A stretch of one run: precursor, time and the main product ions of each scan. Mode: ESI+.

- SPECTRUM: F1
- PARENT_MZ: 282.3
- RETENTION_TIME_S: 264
95.0|2%
109.0|2%
123.1|2%
128.1|3%
134.1|4%
135.1|4%
137.1|3%
142.0|3%
149.0|3%
151.1|3%
156.0|4%
163.0|3%
170.0|4%
177.2|3%
184.1|3%
191.1|2%
198.2|4%
206.9|3%
210.1|2%
211.1|4%
212.1|4%
226.1|3%
246.2|3%
247.2|48%
263.1|8%
264.1|11%
265.1|100%
266.0|5%
267.0|2%
$$$$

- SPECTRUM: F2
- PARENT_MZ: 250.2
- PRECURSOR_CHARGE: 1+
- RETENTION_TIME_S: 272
133.0|8%
135.0|11%
153.1|21%
161.1|42%
162.1|7%
164.9|27%
173.1|19%
175.1|15%
176.0|49%
177.1|16%
189.1|11%
191.1|27%
193.0|26%
203.1|25%
204.0|13%
205.0|20%
206.0|30%
207.0|10%
208.1|21%
209.0|37%
215.0|6%
219.1|6%
220.1|7%
220.9|49%
221.9|16%
223.0|50%
224.0|8%
226.8|37%
227.9|11%
228.9|9%
231.1|100%
232.0|66%
233.0|56%
240.9|31%
245.9|8%
246.9|12%
$$$$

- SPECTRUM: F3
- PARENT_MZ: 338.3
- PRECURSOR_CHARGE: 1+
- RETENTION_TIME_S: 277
128.0|2%
135.0|2%
142.0|3%
149.0|4%
156.0|3%
163.0|3%
170.1|4%
177.1|3%
184.1|4%
191.1|3%
198.1|5%
212.1|5%
219.1|2%
226.1|6%
240.1|7%
254.2|6%
268.2|5%
282.2|4%
303.3|49%
304.2|11%
320.5|4%
321.2|100%
322.2|18%
$$$$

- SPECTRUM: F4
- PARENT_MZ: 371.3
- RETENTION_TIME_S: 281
111.0|8%
128.9|39%
146.9|36%
240.8|30%
244.2|2%
258.9|100%
268.2|85%
283.3|3%
309.2|3%
310.3|4%
311.3|3%
324.0|5%
325.1|8%
326.0|3%
327.1|3%
328.2|5%
329.1|5%
341.8|10%
342.9|8%
346.9|4%
352.2|37%
353.1|22%
354.0|5%
355.0|71%
356.1|2%
$$$$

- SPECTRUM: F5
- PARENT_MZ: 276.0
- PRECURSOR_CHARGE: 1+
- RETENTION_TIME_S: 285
88.9|5%
106.9|21%
163.1|4%
177.1|2%
205.1|2%
207.0|2%
213.2|3%
215.1|3%
217.1|13%
219.1|4%
229.1|8%
231.1|5%
231.9|3%
233.1|2%
234.0|4%
235.0|6%
247.1|9%
251.9|11%
252.9|4%
256.9|100%
257.9|18%
258.9|17%
275.9|3%
$$$$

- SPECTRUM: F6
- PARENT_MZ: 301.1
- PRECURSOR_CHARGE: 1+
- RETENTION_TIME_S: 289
170.9|9%
189.1|3%
212.0|2%
213.0|8%
213.9|2%
217.0|3%
227.1|3%
232.9|26%
234.9|5%
240.3|10%
241.2|4%
245.0|100%
246.1|11%
255.1|20%
256.3|4%
257.1|3%
259.3|5%
267.0|2%
272.0|2%
272.9|17%
274.2|3%
275.1|6%
277.9|2%
278.9|3%
283.0|55%
284.0|32%
285.0|19%
300.9|12%
$$$$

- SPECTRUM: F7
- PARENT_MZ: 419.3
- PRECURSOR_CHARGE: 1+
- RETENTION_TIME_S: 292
127.0|6%
148.9|98%
167.0|3%
273.1|2%
274.3|45%
274.9|100%
292.9|38%
293.4|4%
323.0|3%
340.9|8%
344.1|4%
345.1|6%
356.9|12%
357.9|4%
359.1|3%
372.2|4%
373.2|6%
374.7|46%
375.2|7%
376.0|8%
377.1|4%
390.8|3%
395.1|13%
396.1|8%
400.3|31%
401.0|72%
402.2|17%
418.9|2%
$$$$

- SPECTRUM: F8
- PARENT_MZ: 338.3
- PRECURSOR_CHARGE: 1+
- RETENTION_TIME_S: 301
128.0|2%
135.0|2%
142.0|2%
149.0|3%
156.1|2%
163.1|3%
170.1|3%
177.1|2%
184.1|4%
191.1|2%
198.1|4%
212.1|5%
226.1|5%
240.2|5%
254.2|5%
268.2|5%
282.2|4%
303.3|47%
304.2|10%
321.3|100%
322.2|19%
$$$$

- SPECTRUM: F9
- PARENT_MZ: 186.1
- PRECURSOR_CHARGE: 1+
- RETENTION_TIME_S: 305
82.0|5%
84.9|2%
88.8|4%
96.9|3%
111.0|3%
114.8|3%
123.0|2%
124.9|4%
128.9|4%
130.9|3%
134.9|3%
139.0|5%
140.9|17%
142.9|5%
143.8|10%
144.9|14%
145.9|3%
149.0|12%
150.0|3%
151.1|3%
157.0|3%
158.0|4%
158.9|4%
162.9|6%
166.9|100%
168.0|22%
168.9|77%
175.9|12%
185.8|2%
$$$$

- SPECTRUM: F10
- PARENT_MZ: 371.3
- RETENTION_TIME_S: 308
129.0|9%
147.0|12%
149.0|6%
240.9|8%
259.0|35%
268.2|73%
281.1|16%
282.0|34%
283.1|23%
287.2|4%
298.6|20%
299.6|44%
300.7|20%
302.1|15%
303.0|6%
309.2|5%
310.3|7%
311.3|5%
323.0|5%
323.9|27%
324.9|29%
326.0|13%
327.1|7%
328.1|6%
329.1|9%
340.9|7%
341.8|55%
342.8|38%
343.9|6%
347.0|11%
352.1|76%
353.0|79%
354.1|19%
355.0|100%
356.2|9%
362.9|7%
$$$$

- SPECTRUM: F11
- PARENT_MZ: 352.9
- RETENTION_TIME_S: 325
275.0|3%
281.1|2%
282.2|8%
306.0|2%
306.8|7%
317.3|4%
323.9|3%
324.9|19%
325.9|3%
328.9|3%
334.0|26%
335.1|100%
336.3|15%
352.8|3%
$$$$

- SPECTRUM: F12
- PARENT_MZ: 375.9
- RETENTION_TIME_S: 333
298.9|4%
307.0|3%
309.0|4%
329.0|9%
330.1|2%
331.1|3%
333.9|2%
334.9|13%
346.8|3%
352.6|47%
356.9|100%
358.0|15%
359.0|23%
365.8|5%
366.8|3%
$$$$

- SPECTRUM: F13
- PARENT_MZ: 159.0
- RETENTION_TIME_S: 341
56.9|3%
90.9|72%
96.8|4%
98.8|5%
101.9|5%
106.9|100%
116.8|25%
124.8|4%
140.9|5%
$$$$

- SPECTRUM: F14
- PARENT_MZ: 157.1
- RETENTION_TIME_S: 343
96.9|2%
101.9|4%
106.8|100%
110.9|2%
116.8|21%
124.8|6%
138.0|3%
138.9|35%
156.8|5%
$$$$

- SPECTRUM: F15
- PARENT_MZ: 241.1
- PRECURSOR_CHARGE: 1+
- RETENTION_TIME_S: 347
158.1|2%
164.0|3%
180.9|100%
187.0|8%
198.9|2%
205.0|11%
216.8|4%
222.0|6%
223.0|18%
234.9|4%
$$$$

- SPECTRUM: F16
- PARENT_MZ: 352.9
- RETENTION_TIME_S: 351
275.0|4%
281.1|2%
282.2|6%
306.0|4%
307.0|8%
311.0|2%
317.2|4%
323.9|3%
324.8|26%
325.9|4%
328.9|5%
334.0|31%
335.1|100%
336.3|11%
352.8|4%
$$$$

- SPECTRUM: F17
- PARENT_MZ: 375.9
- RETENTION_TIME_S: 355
298.9|5%
307.0|3%
309.0|5%
329.0|10%
331.0|4%
334.8|13%
346.9|3%
352.2|10%
352.8|29%
356.4|5%
356.9|100%
358.0|16%
359.0|27%
365.8|7%
366.8|3%
375.9|3%
$$$$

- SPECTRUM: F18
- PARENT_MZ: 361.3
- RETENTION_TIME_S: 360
172.1|4%
231.8|4%
233.1|2%
268.3|5%
273.1|6%
289.1|3%
292.9|7%
301.2|3%
314.2|4%
315.0|18%
316.1|6%
317.0|5%
319.0|4%
320.0|2%
330.3|2%
332.2|2%
333.0|6%
336.8|7%
338.0|3%
342.2|38%
342.9|100%
344.1|22%
$$$$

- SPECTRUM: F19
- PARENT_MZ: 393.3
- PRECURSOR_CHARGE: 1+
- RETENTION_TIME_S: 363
134.1|21%
148.9|100%
149.9|46%
151.0|3%
166.8|14%
167.9|10%
172.0|4%
236.2|7%
250.2|8%
260.2|8%
260.8|22%
261.7|45%
264.2|7%
265.2|3%
279.0|22%
280.0|45%
281.1|66%
282.2|9%
290.3|3%
322.2|15%
323.2|21%
325.0|7%
325.9|3%
335.3|3%
346.2|6%
347.1|11%
348.2|3%
352.7|2%
363.9|3%
364.8|6%
365.9|3%
373.6|3%
374.2|23%
375.0|46%
376.0|10%
382.9|4%
$$$$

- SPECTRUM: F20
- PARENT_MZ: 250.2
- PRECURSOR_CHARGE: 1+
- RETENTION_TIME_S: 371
135.1|9%
149.0|7%
153.0|11%
161.0|28%
165.0|11%
173.1|13%
175.1|10%
176.0|32%
177.0|11%
189.1|7%
191.1|25%
193.1|22%
194.1|8%
203.1|22%
204.0|11%
205.1|17%
205.9|30%
207.0|12%
208.1|16%
208.9|29%
209.9|9%
219.2|6%
220.9|43%
222.0|16%
222.9|58%
224.0|8%
224.9|10%
225.9|7%
226.9|33%
227.8|7%
228.9|9%
231.0|100%
232.0|51%
232.9|53%
240.8|41%
246.9|6%
$$$$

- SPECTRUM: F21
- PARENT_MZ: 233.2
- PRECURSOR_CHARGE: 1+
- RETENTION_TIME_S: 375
107.0|5%
109.0|3%
122.0|7%
135.0|5%
149.1|6%
150.0|13%
161.0|43%
162.1|8%
163.1|5%
164.8|47%
171.0|21%
172.0|6%
173.0|11%
175.0|8%
176.1|7%
177.0|22%
178.8|21%
186.1|10%
187.0|9%
188.0|4%
189.0|8%
190.1|7%
190.9|18%
191.9|12%
193.0|6%
197.0|11%
204.0|7%
205.0|9%
206.1|7%
208.8|11%
209.9|14%
210.9|16%
214.0|23%
215.0|100%
215.9|37%
233.0|5%
$$$$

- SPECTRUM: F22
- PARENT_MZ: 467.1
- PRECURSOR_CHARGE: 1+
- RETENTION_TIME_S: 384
169.0|3%
210.1|4%
339.2|2%
355.2|3%
398.0|3%
399.1|12%
403.1|2%
407.2|3%
419.8|10%
420.8|27%
422.0|7%
423.0|3%
430.1|3%
431.1|3%
437.4|5%
438.2|5%
439.0|6%
439.7|3%
442.8|2%
443.9|2%
447.8|38%
448.8|100%
449.8|32%
457.0|2%
466.9|9%
$$$$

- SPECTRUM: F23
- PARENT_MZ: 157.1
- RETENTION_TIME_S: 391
96.9|2%
101.9|4%
106.8|100%
111.0|2%
116.8|20%
124.8|7%
138.0|3%
138.9|32%
156.8|4%
$$$$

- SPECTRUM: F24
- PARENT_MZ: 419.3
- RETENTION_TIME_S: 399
148.9|17%
274.7|30%
293.0|9%
322.0|3%
322.9|8%
339.9|5%
340.8|18%
341.9|3%
345.0|2%
350.9|5%
351.9|3%
356.8|17%
357.9|3%
359.1|3%
372.1|3%
373.0|10%
374.8|94%
375.8|18%
377.0|4%
378.1|3%
390.9|5%
395.1|6%
396.0|5%
399.9|21%
400.9|100%
401.9|31%
$$$$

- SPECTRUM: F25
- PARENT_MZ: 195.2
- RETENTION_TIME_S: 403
88.9|20%
100.9|3%
107.0|3%
132.9|20%
135.1|5%
137.0|5%
138.0|2%
139.0|3%
149.1|3%
151.0|6%
151.8|9%
152.9|12%
153.8|15%
154.9|2%
162.9|20%
165.0|3%
165.9|4%
167.0|6%
169.8|8%
176.0|14%
177.0|100%
178.0|2%
183.8|5%
194.9|4%
$$$$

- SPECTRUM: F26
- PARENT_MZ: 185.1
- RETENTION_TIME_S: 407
88.8|4%
101.9|3%
125.0|2%
139.0|3%
140.9|17%
142.9|4%
143.8|11%
149.0|8%
157.0|2%
166.0|6%
166.9|100%
175.9|8%
184.8|16%
$$$$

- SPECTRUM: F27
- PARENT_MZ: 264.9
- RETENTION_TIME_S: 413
128.9|5%
134.8|19%
149.0|5%
179.0|4%
191.1|3%
197.0|20%
205.0|15%
207.1|13%
209.1|7%
218.0|4%
219.0|22%
220.0|3%
221.0|8%
221.9|4%
222.9|16%
223.9|8%
225.0|7%
229.2|5%
229.8|4%
235.9|10%
236.9|12%
238.9|5%
240.9|15%
241.9|12%
242.8|20%
245.9|96%
247.0|100%
247.9|30%
249.0|11%
250.1|9%
251.0|6%
252.9|3%
254.9|5%
259.9|10%
260.9|25%
264.9|13%
$$$$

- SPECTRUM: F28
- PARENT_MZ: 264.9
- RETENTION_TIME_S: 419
131.0|3%
134.9|17%
137.0|4%
149.0|5%
151.0|3%
179.0|3%
187.1|3%
191.1|5%
197.0|17%
205.0|13%
207.1|13%
209.1|9%
219.0|19%
220.0|4%
221.0|9%
222.0|3%
223.0|12%
223.9|6%
225.0|6%
229.2|8%
235.9|7%
237.0|12%
240.9|15%
241.9|7%
242.8|16%
245.9|86%
247.0|100%
247.9|23%
249.0|12%
250.2|6%
251.0|6%
252.1|3%
254.9|4%
259.8|8%
260.8|20%
264.9|13%
$$$$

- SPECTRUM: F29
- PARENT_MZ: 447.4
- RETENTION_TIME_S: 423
140.9|7%
148.9|6%
243.0|3%
288.2|6%
288.9|15%
307.1|9%
350.9|14%
351.9|3%
372.0|3%
378.9|13%
379.9|5%
399.9|4%
400.9|8%
402.0|7%
405.2|4%
411.0|4%
419.0|3%
419.9|3%
422.9|4%
423.9|3%
428.0|13%
428.8|100%
429.9|53%
431.0|23%
$$$$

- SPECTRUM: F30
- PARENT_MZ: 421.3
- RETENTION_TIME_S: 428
147.0|4%
274.9|2%
275.8|4%
295.2|2%
309.1|2%
321.1|28%
322.2|5%
324.0|2%
325.0|5%
341.4|2%
343.0|4%
352.0|2%
353.0|21%
354.0|4%
356.9|3%
358.0|5%
358.9|4%
363.2|2%
374.9|14%
376.0|24%
376.9|21%
378.0|4%
385.1|3%
392.0|3%
392.9|8%
393.9|7%
396.8|3%
401.9|26%
402.9|100%
403.9|27%
$$$$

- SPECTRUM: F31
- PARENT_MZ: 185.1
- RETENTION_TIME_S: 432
82.0|2%
88.9|5%
97.9|3%
101.9|4%
111.0|2%
124.9|3%
138.9|4%
140.9|16%
142.8|5%
143.8|13%
149.0|10%
155.9|2%
156.9|3%
166.0|6%
166.9|100%
167.9|2%
175.9|11%
184.8|13%
$$$$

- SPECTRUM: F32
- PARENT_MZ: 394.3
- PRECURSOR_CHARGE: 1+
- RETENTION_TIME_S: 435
134.1|20%
149.0|6%
150.0|4%
172.1|3%
261.8|3%
262.7|5%
265.1|4%
281.1|100%
282.2|16%
290.2|6%
308.9|3%
315.9|5%
322.3|8%
323.2|15%
324.3|3%
325.1|19%
325.9|12%
326.8|29%
335.2|6%
338.9|4%
344.9|9%
347.1|23%
348.1|15%
349.1|13%
350.1|3%
352.1|3%
352.8|6%
365.0|5%
365.8|9%
366.9|7%
368.9|3%
375.1|64%
376.0|57%
377.0|28%
383.9|3%
384.8|6%
$$$$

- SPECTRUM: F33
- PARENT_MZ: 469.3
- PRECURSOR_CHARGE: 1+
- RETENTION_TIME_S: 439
329.1|24%
332.9|2%
372.9|8%
390.9|6%
400.1|4%
401.0|9%
402.0|2%
418.9|2%
420.9|5%
422.0|4%
422.8|26%
423.9|3%
424.9|3%
433.0|5%
440.8|6%
441.8|2%
442.9|5%
449.9|21%
450.9|100%
451.9|16%
452.9|2%
458.9|2%
460.7|12%
$$$$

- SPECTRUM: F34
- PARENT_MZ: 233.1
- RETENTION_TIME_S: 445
107.0|2%
122.0|5%
149.0|3%
150.0|4%
160.9|17%
162.0|3%
163.0|2%
164.8|100%
171.1|7%
172.0|2%
172.9|8%
175.0|5%
176.1|3%
176.9|7%
178.9|12%
186.1|12%
187.0|4%
188.0|3%
189.0|4%
190.1|3%
191.0|8%
192.0|4%
192.9|3%
196.9|5%
204.0|3%
205.0|5%
208.9|5%
209.9|5%
210.9|11%
214.0|9%
215.0|52%
215.9|27%
233.0|2%
$$$$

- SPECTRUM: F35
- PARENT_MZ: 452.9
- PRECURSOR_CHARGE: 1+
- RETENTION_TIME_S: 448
356.8|20%
357.8|3%
374.8|78%
375.8|11%
385.1|5%
406.9|5%
416.8|4%
433.3|4%
433.9|13%
434.8|100%
435.8|14%
452.8|2%
$$$$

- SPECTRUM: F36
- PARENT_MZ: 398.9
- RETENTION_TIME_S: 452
129.0|3%
142.9|2%
172.1|4%
227.0|2%
255.1|7%
273.1|3%
287.0|8%
296.3|7%
299.0|9%
301.1|4%
315.2|2%
330.1|6%
331.0|8%
351.9|10%
352.9|18%
357.0|3%
362.8|5%
369.9|4%
370.8|7%
371.9|2%
373.7|3%
374.8|4%
375.8|3%
379.9|54%
380.8|100%
381.9|18%
398.8|9%
$$$$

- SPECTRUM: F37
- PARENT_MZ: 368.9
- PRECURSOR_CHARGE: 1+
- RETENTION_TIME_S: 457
281.1|2%
298.8|3%
300.0|4%
301.0|22%
306.9|3%
321.9|19%
322.8|44%
323.9|4%
324.8|12%
327.1|9%
339.9|46%
340.8|100%
341.9|3%
345.1|12%
346.1|5%
347.0|4%
349.9|22%
350.9|26%
351.9|8%
362.8|3%
$$$$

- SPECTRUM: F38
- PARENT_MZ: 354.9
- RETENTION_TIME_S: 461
142.9|5%
255.1|3%
267.0|27%
269.0|5%
284.8|50%
286.0|3%
287.1|7%
300.8|8%
307.8|14%
308.8|43%
309.9|5%
311.0|7%
313.2|6%
319.3|2%
325.8|21%
326.8|53%
327.9|9%
329.0|2%
331.1|12%
331.9|2%
335.9|32%
336.9|100%
338.0|9%
339.0|3%
343.7|4%
344.8|14%
345.9|4%
354.9|13%
$$$$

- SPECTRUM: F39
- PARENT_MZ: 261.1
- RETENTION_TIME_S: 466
139.0|4%
179.9|2%
201.1|2%
205.1|2%
214.1|2%
215.0|5%
217.1|4%
218.9|14%
219.9|3%
233.0|3%
234.9|5%
236.8|39%
237.9|4%
241.9|54%
242.9|100%
243.9|4%
260.8|44%
$$$$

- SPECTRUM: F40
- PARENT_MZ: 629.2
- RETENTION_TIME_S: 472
348.4|3%
355.4|2%
373.2|3%
481.4|3%
532.0|2%
533.1|3%
560.1|6%
560.8|4%
561.5|5%
569.3|3%
570.4|4%
571.3|3%
579.7|3%
581.8|13%
582.8|30%
583.8|7%
584.5|4%
592.8|7%
593.7|3%
600.8|3%
606.1|2%
609.8|32%
610.8|100%
611.7|47%
612.7|4%
618.8|2%
628.8|11%
$$$$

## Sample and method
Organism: Hirudo medicinalis
MS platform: LTQ FT
Method: data-dependent MS/MS
Material: P cell in ganglion
Project: Leech Ganglia small metabolites nanoDESI-MS/MS and Standards
